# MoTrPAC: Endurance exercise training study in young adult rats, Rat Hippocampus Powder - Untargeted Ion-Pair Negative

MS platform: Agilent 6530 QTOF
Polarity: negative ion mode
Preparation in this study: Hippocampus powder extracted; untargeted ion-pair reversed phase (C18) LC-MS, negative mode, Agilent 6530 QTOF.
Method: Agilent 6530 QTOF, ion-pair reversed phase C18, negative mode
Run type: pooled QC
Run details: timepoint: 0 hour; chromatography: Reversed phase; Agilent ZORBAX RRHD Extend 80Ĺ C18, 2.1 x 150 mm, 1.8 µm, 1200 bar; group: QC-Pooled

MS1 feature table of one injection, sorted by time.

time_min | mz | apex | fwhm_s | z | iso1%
1.95 | 572.965 | 1.2e3 | 5 | - | -
1.96 | 234.958 | 2.4e3 | 12 | - | -
1.96 | 538.998 | 1.4e3 | 15 | - | -
1.96 | 374.992 | 1.3e3 | 12 | - | -
1.98 | 575.001 | 1.4e3 | 10 | - | -
1.98 | 492.958 | 1.3e3 | 12 | - | -
1.98 | 490.961 | 1.1e3 | 5 | - | -
2.00 | 299.006 | 1.5e3 | 19 | - | -
2.00 | 566.997 | 1.2e3 | 7 | - | -
2.00 | 451.006 | 1.1e3 | 6 | - | -
2.00 | 496.979 | 1.1e3 | 12 | - | -
2.01 | 638.973 | 1.4e3 | 18 | - | -
2.01 | 220.009 | 1.2e3 | 12 | - | -
2.01 | 654.961 | 1.2e3 | 13 | - | -
2.01 | 620.995 | 1.2e3 | 12 | - | -
2.01 | 590.944 | 1.1e3 | 8 | - | -
2.01 | 561.004 | 1.0e3 | 11 | - | -
2.01 | 473.020 | 1.0e3 | 6 | - | -
2.03 | 397.007 | 2.8e3 | 11 | - | -
2.03 | 451.041 | 1.9e3 | 8 | - | -
2.03 | 293.052 | 1.9e3 | 10 | - | -
2.03 | 592.938 | 1.3e3 | 7 | 1 | 44
2.03 | 414.977 | 1.1e3 | 9 | - | -
2.05 | 533.040 | 1.4e3 | 9 | - | -
2.05 | 381.011 | 1.3e3 | 17 | - | -
2.05 | 574.959 | 1.2e3 | 17 | - | -
2.05 | 482.987 | 1.0e3 | 4 | - | -
2.06 | 556.972 | 1.8e3 | 21 | - | -
2.06 | 1051.948 | 1.3e3 | 55 | - | -
2.10 | 480.985 | 1.9e3 | 21 | - | -
2.11 | 124.008 | 1.6e3 | 8 | - | -
2.11 | 420.058 | 1.2e3 | 11 | - | -
2.13 | 236.004 | 1.4e3 | 12 | - | -
2.15 | 497.150 | 1.0e3 | 4 | - | -
2.16 | 409.129 | 1.6e3 | 9 | - | -
2.16 | 415.147 | 1.6e3 | 7 | - | -
2.16 | 612.191 | 1.2e3 | 8 | - | -
2.16 | 405.105 | 1.1e3 | 5 | - | -
2.18 | 180.067 | 4.6e3 | 7 | - | -
2.18 | 491.133 | 2.7e3 | 8 | - | -
